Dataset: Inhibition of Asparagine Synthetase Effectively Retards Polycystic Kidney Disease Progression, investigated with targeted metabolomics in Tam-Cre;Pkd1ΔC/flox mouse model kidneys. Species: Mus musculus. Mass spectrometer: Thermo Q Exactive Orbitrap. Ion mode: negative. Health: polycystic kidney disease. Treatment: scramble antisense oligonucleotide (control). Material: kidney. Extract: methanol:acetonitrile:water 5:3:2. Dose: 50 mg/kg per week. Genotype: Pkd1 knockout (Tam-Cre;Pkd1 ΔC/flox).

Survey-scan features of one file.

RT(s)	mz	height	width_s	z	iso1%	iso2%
112	285.083	1.0e7	5	1	7	7
112	299.099	7.5e6	5	1	8	7
112	275.054	2.0e6	5	1	7	41
112	339.003	1.2e6	4	-	-	-
114	207.106	2.1e6	3	-	-	-
114	242.176	1.4e7	2	1	14	-
114	578.346	3.5e6	2	1	28	6
114	564.331	2.7e6	2	1	33	5
115	517.269	1.0e6	1	1	28	-
115	277.184	3.0e7	2	1	15	4
116	265.148	5.1e7	1	1	13	4
116	297.153	2.6e7	2	1	17	4
116	619.289	3.6e6	2	1	28	8
116	207.106	2.6e6	7	-	-	-
117	291.200	3.1e7	2	1	15	4
117	420.243	2.2e6	2	1	19	4
117	311.169	5.5e7	2	1	18	4
117	221.121	1.2e7	6	1	10	-
117	145.963	2.3e6	2	-	-	-
117	309.174	5.9e6	1	1	15	6
117	151.040	9.2e5	2	1	10	-
118	446.258	1.9e6	2	1	32	4
118	305.216	1.4e7	2	1	17	4
118	222.121	8.8e5	9	-	-	-
118	353.200	3.8e6	1	1	18	5
119	325.184	5.5e7	1	1	20	4
119	293.179	1.1e7	1	1	16	4
119	397.227	1.9e6	1	1	22	4
119	421.227	1.6e6	1	1	28	5
119	221.121	1.1e7	5	-	-	-
119	441.253	9.3e5	1	-	-	-
120	319.231	4.5e6	2	1	20	4
120	339.200	2.6e7	2	1	20	4
120	599.320	3.5e6	1	1	28	-
120	540.331	2.6e6	2	1	29	4
120	213.150	1.2e6	2	1	14	-
120	554.346	4.3e6	2	1	27	5
120	337.206	2.2e6	1	1	17	-
121	816.576	3.0e6	18	1	48	-
121	524.299	1.4e6	2	1	24	-
121	844.607	8.5e5	21	-	-	-
121	803.564	1.1e6	15	1	34	10
121	826.560	1.0e6	16	-	-	-
121	473.283	1.5e6	1	1	31	6
121	381.232	1.3e6	1	1	18	-
121	293.176	1.4e6	1	1	18	-
122	840.576	1.4e6	18	-	-	-
122	402.232	1.2e6	1	1	27	-
122	343.213	9.4e5	2	1	19	-
122	321.211	9.4e5	1	1	16	-
122	802.560	2.3e6	14	-	-	-
122	428.248	1.0e6	1	1	26	-
123	401.302	8.6e5	2	1	19	-
124	221.121	1.2e6	7	-	-	-
124	580.362	9.2e5	2	1	31	-
124	179.071	1.6e6	1	1	11	-
125	143.108	2.4e6	2	1	10	-
125	116.929	4.7e6	1	-	-	-
125	554.346	2.6e7	2	1	30	5
125	540.331	1.3e7	2	1	28	5
125	352.206	1.2e6	6	-	-	-
125	239.060	7.6e6	1	1	6	11
125	223.028	2.7e6	1	1	5	8
125	240.059	1.3e6	1	1	8	8
126	445.187	2.0e6	1	1	28	-
126	431.171	1.1e6	1	1	22	-
126	134.895	1.4e6	1	-	-	-
127	191.108	1.2e6	2	1	14	-
127	582.378	5.9e6	4	1	32	7
127	465.304	4.8e6	1	1	27	4
127	568.362	3.2e6	4	1	30	5
128	239.129	9.1e5	1	1	15	-
129	352.206	1.7e6	5	-	-	-
129	116.929	6.3e6	5	-	-	-
129	473.218	1.8e6	1	1	27	-
130	157.123	1.6e7	1	1	11	1
130	487.419	2.8e6	2	1	30	-
130	211.134	1.4e6	1	1	12	-
130	255.197	1.3e6	2	1	19	-
130	463.328	1.1e6	1	1	21	-
130	377.299	8.4e5	18	-	-	-
131	351.203	1.7e7	11	1	12	6
131	365.218	1.7e7	18	1	15	7
131	365.164	2.8e6	13	1	10	3
131	411.170	2.0e6	9	-	-	-
131	520.394	1.1e6	9	1	17	7
131	117.929	9.5e5	2	-	-	-
131	865.502	8.1e6	2	1	56	16
131	235.134	1.6e6	1	1	11	-
131	277.181	1.4e6	1	1	13	-
131	305.197	1.1e7	17	-	-	-
131	449.295	9.8e5	16	-	-	-
131	580.362	1.1e6	3	1	33	-
132	841.502	3.6e6	2	1	51	-
132	425.185	1.8e6	19	1	18	-
132	195.139	1.1e6	1	1	13	-
132	116.929	1.3e7	3	-	-	-
133	519.391	3.3e6	11	-	-	-
133	306.201	1.3e6	18	-	-	-
133	375.294	4.0e7	25	1	20	3
133	145.963	2.5e6	4	-	-	-
133	480.310	9.6e5	5	1	26	-
134	116.929	3.6e7	1	-	-	-
134	817.503	8.8e6	2	1	54	-
134	257.176	2.8e6	1	1	16	-
134	867.518	4.6e6	2	1	53	-
134	366.222	1.8e6	2	-	-	-
134	346.260	1.5e6	1	1	26	-
134	158.939	1.4e6	2	-	-	-
134	332.244	8.7e5	1	1	21	-
134	118.927	1.5e6	2	-	-	-
134	166.040	1.2e6	2	1	9	-
135	116.929	5.7e7	1	1	0	-
135	171.139	1.4e7	1	1	8	-
135	793.502	7.5e6	2	1	46	14
135	843.518	3.7e6	2	1	56	-
135	729.178	4.5e6	4	1	64	37
135	501.435	3.9e6	1	1	33	7
135	145.963	2.5e6	3	-	-	-
135	810.529	2.1e6	6	-	-	-
135	477.344	2.0e6	1	1	25	-
135	149.010	1.3e6	3	-	-	-
135	387.097	1.0e6	4	1	24	21
135	869.534	3.9e6	2	1	52	15
135	202.079	2.9e6	122	-	-	-
135	746.168	1.8e6	4	1	66	44
136	239.060	4.6e6	4	1	6	10
136	524.278	1.5e6	2	1	32	-
136	116.929	8.0e7	4	1	0	3
136	165.041	1.8e7	4	1	4	7
136	117.929	9.0e6	4	-	-	-
136	313.079	7.8e6	5	1	5	15
136	114.934	4.0e6	2	-	-	-
136	91.022	1.1e6	5	-	-	-
136	811.533	1.0e6	6	-	-	-
136	719.149	2.1e6	4	-	-	-
136	721.146	1.6e6	4	-	-	-
137	366.222	1.6e6	2	-	-	-
137	223.028	1.5e6	4	1	7	14
137	314.077	1.3e6	5	1	15	-
137	453.271	1.7e6	25	1	23	8
137	149.010	1.3e6	2	-	-	-
137	112.986	1.0e6	2	-	-	-
137	271.228	1.5e6	2	-	-	-
137	720.150	1.2e6	4	-	-	-
137	722.147	8.3e5	4	1	56	-
137	269.212	8.6e5	2	1	22	-
138	769.503	5.5e6	2	1	44	11
138	845.534	3.1e6	3	1	54	13
138	145.963	2.4e6	5	-	-	-
138	221.155	8.9e5	1	1	15	-
138	819.518	7.7e6	4	1	51	-
139	185.155	8.4e5	2	-	-	-
139	116.929	9.1e7	3	-	-	-
139	366.222	1.4e6	4	-	-	-
140	391.306	2.4e6	36	1	24	-
140	881.519	3.8e6	2	1	52	-
140	233.155	1.9e6	1	1	20	-
140	467.287	3.2e6	29	1	23	-
140	118.927	2.7e6	2	-	-	-
140	235.170	1.4e6	1	1	28	-
140	297.244	1.3e6	2	1	20	-
140	515.450	8.8e5	1	1	32	-
141	114.934	4.9e6	4	-	-	-
141	871.550	8.8e5	2	1	54	17
141	795.518	3.8e6	2	1	46	14
141	136.892	1.2e6	4	-	-	-
142	117.929	1.0e7	2	-	-	-
142	500.278	3.8e6	3	1	25	5
142	343.171	1.3e6	15	-	-	-
143	136.892	1.3e6	3	-	-	-
143	429.213	8.4e5	2	1	24	-
143	134.895	3.7e6	2	-	-	-
143	117.929	1.2e7	3	1	7	-
144	389.309	7.4e7	38	1	23	-
144	366.222	1.4e6	4	-	-	-
144	341.174	3.1e6	15	-	-	-
144	116.929	8.9e7	1	-	-	-
144	205.160	2.7e6	1	1	11	-
144	250.145	4.9e6	1	1	14	-
145	116.929	9.7e7	3	-	-	-
145	857.518	1.2e7	3	1	48	14
145	118.927	3.0e6	5	-	-	-
145	821.534	2.0e6	5	1	39	13
145	883.534	7.1e6	2	1	55	-
146	114.934	5.8e6	9	-	-	-
146	199.170	4.7e6	1	1	23	-
146	116.929	1.0e8	2	1	0	1
146	529.466	4.6e6	1	1	32	7
146	505.375	1.2e6	1	1	34	-
146	299.259	9.9e5	2	1	20	-
147	134.895	3.0e6	2	-	-	-
147	771.518	3.0e6	2	1	42	12
147	366.221	8.9e5	2	-	-	-
147	297.244	8.7e5	2	1	22	-
147	117.929	1.2e7	4	1	8	-
147	134.895	3.5e6	3	-	-	-
148	366.222	8.8e5	2	-	-	-
149	145.963	2.5e6	7	-	-	-
149	225.186	1.3e6	2	1	15	-
